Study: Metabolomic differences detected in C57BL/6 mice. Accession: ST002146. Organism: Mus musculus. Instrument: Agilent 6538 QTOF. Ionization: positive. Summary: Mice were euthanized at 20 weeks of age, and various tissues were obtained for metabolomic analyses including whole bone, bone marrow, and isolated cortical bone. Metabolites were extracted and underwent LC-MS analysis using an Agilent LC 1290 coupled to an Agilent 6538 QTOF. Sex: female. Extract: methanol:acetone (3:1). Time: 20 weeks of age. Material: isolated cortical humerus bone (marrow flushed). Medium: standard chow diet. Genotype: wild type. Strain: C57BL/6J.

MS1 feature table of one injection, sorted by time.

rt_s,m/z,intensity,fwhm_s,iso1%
262,1105.719,1.4e3,11,-
262,726.877,1.4e3,12,-
262,1056.790,1.4e3,8,-
262,893.811,1.3e3,8,-
263,321.928,1.0e4,23,-
263,662.366,9.4e3,12,84
263,400.939,8.2e3,27,-
263,370.175,6.7e3,10,46
263,484.899,4.2e3,14,-
263,696.429,3.3e3,10,-
263,468.928,3.1e3,14,-
263,473.874,2.9e3,15,-
263,500.874,2.6e3,16,-
263,610.842,2.5e3,20,-
263,378.160,2.4e3,7,-
263,673.899,2.0e3,7,-
263,846.761,1.9e3,16,-
263,688.860,1.9e3,11,-
263,558.835,1.8e3,8,-
263,625.828,1.7e3,16,-
263,947.689,1.6e3,15,-
263,762.790,1.5e3,18,-
263,1145.705,1.3e3,12,-
265,131.959,3.6e3,20,-
265,785.344,2.8e3,7,-
265,568.861,2.7e3,15,-
265,536.914,2.4e3,20,-
265,604.899,2.1e3,16,-
265,339.900,2.0e3,18,-
265,525.891,2.0e3,15,-
265,599.821,1.8e3,15,-
265,323.928,1.6e3,16,-
265,900.761,1.6e3,7,-
265,924.770,1.5e3,10,-
265,407.014,1.5e3,7,-
265,966.759,1.3e3,8,-
266,757.353,5.2e3,10,44
266,405.892,3.2e3,14,-
266,158.092,3.0e3,23,-
266,636.847,2.9e3,18,-
266,343.848,2.8e3,27,-
266,489.852,2.8e3,19,-
266,620.870,2.3e3,19,-
266,355.876,2.0e3,14,-
266,835.733,1.9e3,15,-
266,547.808,1.9e3,18,-
266,683.785,1.9e3,5,-
266,914.744,1.6e3,11,-
266,788.798,1.4e3,11,-
266,651.837,1.3e3,15,-
267,274.870,7.1e3,14,-
267,285.888,5.4e3,18,-
267,269.917,5.2e3,19,-
267,657.898,2.9e3,8,73
267,421.860,2.4e3,10,-
267,573.815,2.1e3,19,-
267,672.419,2.0e3,7,-
267,237.971,2.0e3,10,-
267,205.925,1.9e3,18,-
267,462.855,1.9e3,7,-
267,389.916,1.8e3,20,-
267,751.774,1.7e3,14,-
267,925.762,1.4e3,15,-
269,258.896,1.0e4,14,-
269,242.922,7.3e3,14,-
269,169.168,7.0e3,33,-
269,353.877,5.4e3,16,-
269,264.839,4.0e3,20,-
269,190.908,3.9e3,14,-
269,124.920,3.7e3,19,-
269,253.945,3.3e3,29,-
269,557.841,3.1e3,12,-
269,206.880,2.5e3,8,-
269,478.830,2.3e3,5,-
269,394.869,2.1e3,18,-
269,641.798,1.8e3,7,-
269,725.761,1.8e3,8,-
269,290.843,1.5e3,7,-
270,615.803,1.3e3,11,-
272,160.127,9.2e3,14,16
272,141.134,6.5e3,20,-
272,406.993,3.2e3,11,-
272,796.513,2.8e3,10,-
272,920.468,2.4e3,19,-
272,838.522,2.2e3,7,-
272,732.429,1.7e3,7,112
273,200.064,9.5e3,7,-
273,354.977,8.7e3,12,-
273,292.208,5.8e3,7,-
273,413.070,5.8e3,7,-
273,185.162,5.3e3,11,-
273,328.009,4.7e3,10,-
273,323.033,4.4e3,18,-
273,868.454,3.6e3,26,61
273,370.951,3.5e3,5,-
273,184.089,3.3e3,16,-
273,281.005,2.7e3,10,-
273,810.492,2.7e3,12,-
273,341.003,2.1e3,11,-
273,356.979,1.8e3,8,-
273,948.661,1.5e3,5,-
274,746.501,6.7e3,7,-
274,194.010,6.7e3,5,-
274,164.126,6.6e3,14,-
274,684.376,5.9e3,7,76
274,492.056,5.8e3,7,-
274,301.049,4.7e3,16,-
274,265.031,3.0e3,12,-
274,681.904,2.7e3,12,-
274,833.504,2.5e3,11,-
274,826.461,2.3e3,11,-
274,362.036,2.2e3,5,-
274,347.061,2.2e3,10,-
274,1005.536,1.9e3,34,73
274,907.439,1.8e3,8,-
274,486.003,1.6e3,5,-
274,721.383,1.5e3,10,-
274,314.187,1.4e3,15,-
276,146.056,9.7e3,19,-
276,193.120,9.5e3,16,-
276,339.003,9.3e3,14,-
276,285.124,7.2e3,5,-
276,348.176,4.6e3,10,35
276,317.023,4.1e3,7,-
276,304.171,3.3e3,8,-
276,248.142,3.1e3,18,-
276,403.017,3.1e3,14,-
276,907.614,2.1e3,5,-
276,405.017,1.3e3,11,-
277,305.203,6.3e3,5,-
277,262.163,5.0e3,10,-
277,113.105,5.0e3,26,-
277,241.152,4.2e3,27,-
277,249.058,2.9e3,15,-
277,395.063,2.7e3,5,-
277,824.452,2.5e3,16,-
278,400.174,1.0e4,8,44
278,257.990,6.2e3,5,-
278,205.153,6.0e3,7,-
278,803.468,4.5e3,10,-
278,178.020,3.6e3,8,-
278,763.491,3.2e3,7,-
278,396.966,1.8e3,10,-
278,503.243,1.5e3,7,-
280,740.507,7.7e3,12,-
280,194.015,5.2e3,7,-
280,393.185,4.7e3,8,-
280,487.269,2.2e3,11,-
280,768.959,1.8e3,5,-
280,525.229,1.6e3,7,-
281,679.916,5.6e3,7,74
281,674.405,4.5e3,14,86
281,251.132,3.5e3,10,-
281,671.932,3.2e3,8,-
281,421.267,2.3e3,7,-
281,373.205,1.9e3,8,-
281,825.451,1.6e3,8,-
282,804.582,4.4e3,8,-
282,820.513,3.4e3,7,-
282,801.379,3.1e3,8,-
282,222.128,2.2e3,14,-
282,254.244,1.3e3,19,-
284,453.164,7.4e3,14,-
284,796.513,7.1e3,7,-
284,907.621,6.0e3,7,53
284,240.241,4.8e3,31,-
284,714.376,4.0e3,8,94
284,840.533,3.2e3,22,-
284,839.532,2.2e3,12,-
284,111.088,2.1e3,18,-
284,387.044,1.7e3,12,-
284,850.464,1.7e3,27,-
285,879.588,8.7e3,7,72
285,144.079,6.4e3,16,-
285,800.542,6.0e3,16,52
285,706.395,5.9e3,10,82
285,883.617,5.4e3,8,57
285,454.164,4.2e3,14,-
285,905.602,2.5e3,8,63
285,263.143,2.3e3,5,-
285,901.568,2.0e3,5,-
285,695.924,1.9e3,19,-
285,805.490,1.6e3,14,-
285,965.554,1.6e3,10,-
287,945.593,1.0e4,7,52
287,115.048,7.3e3,10,-
287,855.587,7.0e3,8,-
287,967.572,6.4e3,8,60
287,810.492,5.6e3,15,54
287,189.072,4.0e3,14,-
287,983.549,3.9e3,8,49
287,1098.641,3.2e3,8,-
287,526.282,3.2e3,16,-
287,205.093,3.2e3,5,-
287,1070.603,3.1e3,8,-
287,241.147,2.9e3,15,-
287,943.573,2.7e3,14,-
287,1076.662,2.7e3,5,-
287,826.471,2.7e3,12,-
287,190.102,2.5e3,15,-
287,877.567,1.9e3,5,-
287,143.070,1.9e3,16,-
287,311.223,1.8e3,7,-
287,326.166,1.4e3,8,-
287,161.106,1.4e3,5,-
287,1093.589,1.4e3,5,-
288,899.611,9.4e3,7,44
288,852.480,8.4e3,31,52
288,828.482,7.2e3,23,39
288,895.579,6.6e3,7,65
288,921.593,5.7e3,7,47
288,282.113,3.6e3,7,-
288,961.519,2.6e3,37,65
288,698.909,2.5e3,8,-
288,939.540,2.4e3,11,50
288,827.471,2.3e3,10,-
288,1025.529,1.6e3,11,-
288,379.209,1.4e3,10,-
289,818.551,6.2e3,12,43
289,917.558,3.3e3,8,43
289,479.241,2.2e3,8,-
289,894.459,2.2e3,12,-
289,885.627,1.7e3,8,-
289,999.475,1.7e3,12,-
289,805.579,1.4e3,7,-
289,975.478,1.4e3,25,-
289,875.613,1.4e3,14,-
291,393.323,9.4e3,8,54
291,722.495,6.8e3,14,50
291,785.646,6.4e3,8,66
291,378.200,6.1e3,16,-
291,809.482,3.4e3,8,-
291,408.390,2.9e3,18,-
291,410.403,2.8e3,12,-
291,109.063,2.6e3,15,-
291,697.421,2.4e3,8,-
291,955.514,1.7e3,7,-
291,688.586,1.6e3,20,-
292,414.698,9.9e3,8,60
292,722.504,7.8e3,15,43
292,756.578,5.6e3,7,-
292,226.043,5.2e3,12,-
292,712.388,4.9e3,7,-
292,844.508,3.9e3,16,44
292,701.928,3.7e3,8,48
292,338.209,3.5e3,8,-
292,822.516,3.5e3,23,-
292,213.119,3.0e3,20,-
292,856.518,2.9e3,14,-
292,829.493,2.7e3,19,-
292,291.151,2.6e3,12,-
292,218.041,2.3e3,20,-
292,910.440,1.8e3,12,-
292,892.473,1.8e3,18,-
292,270.060,1.7e3,31,-
292,952.484,1.5e3,14,-
293,158.114,9.4e3,22,-
293,696.420,8.2e3,8,66
293,804.483,7.2e3,10,-
293,204.093,6.7e3,8,-
293,422.189,6.4e3,8,-
293,129.098,6.0e3,8,-
293,585.369,5.3e3,11,37
293,126.124,4.7e3,52,-
293,395.222,4.6e3,7,-
293,233.146,4.3e3,14,-
293,288.068,4.1e3,15,-
293,599.378,3.4e3,8,-
293,403.737,2.9e3,7,-
293,919.502,2.7e3,11,70
293,937.511,2.6e3,35,-
293,935.493,2.3e3,26,-
293,674.504,2.2e3,7,-
293,648.618,2.1e3,71,-
293,977.499,2.1e3,25,60
293,193.159,2.0e3,40,-
293,175.150,1.9e3,10,-
293,308.181,1.8e3,10,-
293,293.166,1.7e3,10,-
293,895.500,1.6e3,11,-
293,933.483,1.5e3,14,-
293,687.582,1.4e3,31,-
295,356.223,8.5e3,8,-
295,460.262,7.1e3,18,42
295,760.477,4.4e3,12,-
295,156.135,3.9e3,20,-
295,145.166,3.1e3,16,-
295,246.103,2.9e3,14,-
295,758.598,2.8e3,16,-
295,354.204,2.8e3,5,-
295,260.179,2.7e3,11,-
295,238.223,2.1e3,19,-
295,717.940,2.1e3,8,-
295,870.497,2.0e3,29,75
295,929.501,1.9e3,15,-
295,913.521,1.9e3,15,-
295,859.532,1.7e3,8,-
295,893.489,1.7e3,22,-
295,995.492,1.7e3,16,-
295,295.147,1.6e3,12,-
295,915.534,1.5e3,15,-
295,277.135,1.3e3,7,-
296,347.287,9.6e3,11,-
296,732.579,7.4e3,14,37
296,317.153,7.0e3,10,-
296,322.196,6.2e3,11,-
296,173.199,5.7e3,12,-
296,214.222,5.6e3,11,-
296,838.512,5.6e3,11,-
296,676.520,5.4e3,11,52
296,144.099,4.6e3,8,-
296,523.326,3.1e3,5,-
296,306.170,3.0e3,10,-
296,348.286,1.9e3,10,-
296,888.515,1.8e3,20,-
296,957.536,1.8e3,12,-
296,981.532,1.8e3,18,-
296,361.210,1.8e3,10,-
296,973.505,1.6e3,8,-
296,876.471,1.5e3,20,-
296,332.953,1.3e3,10,-
296,947.495,1.3e3,7,-
297,521.331,7.9e3,8,-
297,128.140,7.7e3,15,-
297,307.254,5.8e3,10,-
297,201.226,5.5e3,10,-
297,690.495,5.4e3,10,63
297,217.103,4.8e3,45,-
297,824.532,4.2e3,10,-
297,720.916,3.1e3,8,-
297,339.015,2.8e3,12,-
297,426.207,2.4e3,7,-
297,953.493,2.1e3,18,62
297,392.943,1.8e3,7,-
297,454.283,1.8e3,8,-
297,821.509,1.7e3,14,-
297,983.501,1.5e3,20,-
297,936.498,1.4e3,22,-
297,939.526,1.4e3,8,-
297,971.480,1.3e3,25,-
299,118.120,7.0e3,12,-
299,399.006,4.9e3,8,-
299,360.998,4.7e3,16,-
299,383.038,4.7e3,7,-
299,207.992,4.2e3,11,-
299,376.970,3.9e3,12,-
299,714.497,3.8e3,12,52
299,420.989,3.5e3,11,-
299,483.354,3.3e3,10,-
299,287.932,3.0e3,16,-
299,236.161,1.9e3,12,-
299,480.300,1.9e3,23,-
299,848.515,1.9e3,8,-
299,612.003,1.8e3,8,-
299,847.515,1.5e3,27,-
299,175.118,1.4e3,15,-
299,289.930,1.4e3,12,-
299,174.993,1.3e3,10,-
300,678.529,5.1e3,10,-
300,245.950,4.4e3,15,-
300,405.017,4.0e3,10,-
300,800.533,3.4e3,15,-
300,142.082,3.1e3,20,-
300,465.350,2.8e3,11,-
300,483.361,2.7e3,11,-
300,414.981,1.8e3,5,-
300,488.290,1.7e3,11,-
300,135.098,1.7e3,12,-
302,222.143,4.0e3,14,-
302,133.076,2.9e3,11,-
302,501.255,2.6e3,7,-
302,273.178,1.9e3,16,-
302,925.511,1.7e3,8,-
302,573.299,1.5e3,12,-
302,189.134,1.4e3,10,-
303,885.540,6.0e3,16,64
303,355.043,4.8e3,11,-
303,686.580,3.3e3,25,-
303,371.011,3.2e3,8,-
303,305.154,3.0e3,34,-
303,338.190,2.6e3,8,-
303,756.578,2.4e3,19,-
303,176.141,2.3e3,41,-
303,486.616,1.5e3,7,-
303,454.164,1.5e3,22,-
304,261.128,5.6e3,153,-
304,195.972,3.6e3,10,-
304,888.540,2.7e3,10,-
304,734.406,2.5e3,8,-
304,855.500,1.7e3,33,-
304,939.510,1.5e3,12,-
304,979.515,1.3e3,7,-
306,166.128,8.6e3,48,-
306,144.045,7.8e3,12,-
306,726.417,7.0e3,7,75
306,114.088,3.7e3,71,-
306,160.132,2.5e3,19,-
306,883.517,2.4e3,27,-
307,443.276,5.2e3,12,57
307,114.891,3.6e3,26,-
